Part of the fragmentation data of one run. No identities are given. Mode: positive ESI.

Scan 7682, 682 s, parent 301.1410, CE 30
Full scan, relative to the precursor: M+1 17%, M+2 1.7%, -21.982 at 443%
Dominant: 301.1411

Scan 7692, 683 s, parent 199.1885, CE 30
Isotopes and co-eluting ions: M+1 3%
Dominant: 199.1886
Trace: 80.9478 / 74.0966 / 82.9449 / 100.0756

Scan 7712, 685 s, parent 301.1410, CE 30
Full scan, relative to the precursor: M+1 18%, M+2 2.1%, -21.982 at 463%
Dominant: 301.1411
Trace: 218.4816

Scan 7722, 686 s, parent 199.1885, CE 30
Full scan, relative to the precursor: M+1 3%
Dominant: 199.1886
Trace: 80.9478 / 74.0963 / 82.9448

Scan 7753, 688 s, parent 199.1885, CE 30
Dominant: 199.1887
Trace: 74.0965 / 80.9478 / 100.0755 / 82.9448

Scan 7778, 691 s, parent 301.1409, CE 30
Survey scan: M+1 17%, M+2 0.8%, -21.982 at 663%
Dominant: 301.1411
Trace: 301.2897

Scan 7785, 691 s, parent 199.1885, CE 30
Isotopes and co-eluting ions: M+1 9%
Dominant: 199.1886
Trace: 80.9478 / 74.0965 / 82.9447 / 100.0754

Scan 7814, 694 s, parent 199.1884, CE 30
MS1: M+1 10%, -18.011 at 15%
Dominant: 199.1886
Trace: 74.0965 / 100.0756 / 80.9477

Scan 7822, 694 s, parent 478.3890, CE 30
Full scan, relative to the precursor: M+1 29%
Dominant: 88.1121

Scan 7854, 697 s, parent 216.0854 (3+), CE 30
Dominant: 142.9959 / 160.0221
Minor: 95.0491 / 216.0845 / 105.0447 / 142.0038 / 159.0306 / 77.0385
Trace: 72.0808

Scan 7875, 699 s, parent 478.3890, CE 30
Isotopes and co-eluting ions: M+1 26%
Dominant: 88.1121

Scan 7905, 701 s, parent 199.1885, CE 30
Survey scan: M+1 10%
Dominant: 199.1886
Trace: 80.9480 / 74.0964 / 82.9448 / 100.0755

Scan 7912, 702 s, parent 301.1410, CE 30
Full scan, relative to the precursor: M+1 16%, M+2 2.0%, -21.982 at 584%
Dominant: 301.1411
Trace: 214.0085

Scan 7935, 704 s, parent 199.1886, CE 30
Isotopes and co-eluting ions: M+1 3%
Dominant: 199.1886
Trace: 80.9479 / 74.0965 / 82.9448

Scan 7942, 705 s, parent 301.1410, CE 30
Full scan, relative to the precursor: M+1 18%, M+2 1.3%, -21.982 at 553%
Dominant: 301.1412
Trace: 214.0223

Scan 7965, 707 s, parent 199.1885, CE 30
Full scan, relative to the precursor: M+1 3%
Dominant: 199.1886
Trace: 80.9479 / 74.0965 / 82.9450

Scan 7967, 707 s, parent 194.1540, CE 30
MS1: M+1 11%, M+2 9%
Dominant: 194.1538
Trace: 135.0437 / 98.0601 / 84.0444

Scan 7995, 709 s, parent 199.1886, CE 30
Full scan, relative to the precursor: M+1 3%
Dominant: 199.1887
Trace: 80.9478 / 82.9449 / 74.0963 / 100.0756

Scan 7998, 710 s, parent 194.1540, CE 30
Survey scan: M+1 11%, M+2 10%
Dominant: 194.1539
Trace: 135.0438 / 98.0599 / 104.0704

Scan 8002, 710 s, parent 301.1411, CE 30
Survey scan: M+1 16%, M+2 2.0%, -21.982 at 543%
Dominant: 301.1413
Trace: 214.0203

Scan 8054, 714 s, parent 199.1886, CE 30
Dominant: 199.1886
Trace: 80.9479 / 74.0964 / 82.9450 / 100.0757

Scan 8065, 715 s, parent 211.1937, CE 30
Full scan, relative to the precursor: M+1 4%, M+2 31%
Dominant: 88.1121

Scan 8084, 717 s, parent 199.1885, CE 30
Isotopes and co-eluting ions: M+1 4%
Dominant: 199.1887
Trace: 80.9479 / 82.9449 / 74.0966 / 100.0756

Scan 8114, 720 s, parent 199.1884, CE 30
Dominant: 199.1885
Trace: 80.9479 / 74.0965 / 82.9450 / 100.0754

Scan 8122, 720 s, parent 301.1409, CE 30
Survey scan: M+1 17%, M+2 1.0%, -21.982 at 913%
Dominant: 301.1413
Trace: 214.0284

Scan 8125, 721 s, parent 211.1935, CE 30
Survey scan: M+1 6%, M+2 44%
Dominant: 88.1121

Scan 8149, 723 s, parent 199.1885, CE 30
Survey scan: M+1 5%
Dominant: 199.1886
Trace: 80.9479 / 82.9449 / 74.0965

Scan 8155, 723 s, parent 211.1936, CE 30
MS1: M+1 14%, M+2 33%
Dominant: 88.1121

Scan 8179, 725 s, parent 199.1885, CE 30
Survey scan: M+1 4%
Dominant: 199.1886
Trace: 80.9479 / 74.0964 / 82.9448 / 100.0757

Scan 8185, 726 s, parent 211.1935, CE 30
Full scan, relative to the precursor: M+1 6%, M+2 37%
Dominant: 88.1121

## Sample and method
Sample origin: Homo sapiens
Acquired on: Thermo Q Exactive HF hybrid Orbitrap
Treatment: fatty acid supplementation
Material: iPSC-derived cardiomyocytes
Genotype: HADHA mutant
Time: 6 days
Method: reversed phase C18, positive mode
Mass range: lowmz
Study: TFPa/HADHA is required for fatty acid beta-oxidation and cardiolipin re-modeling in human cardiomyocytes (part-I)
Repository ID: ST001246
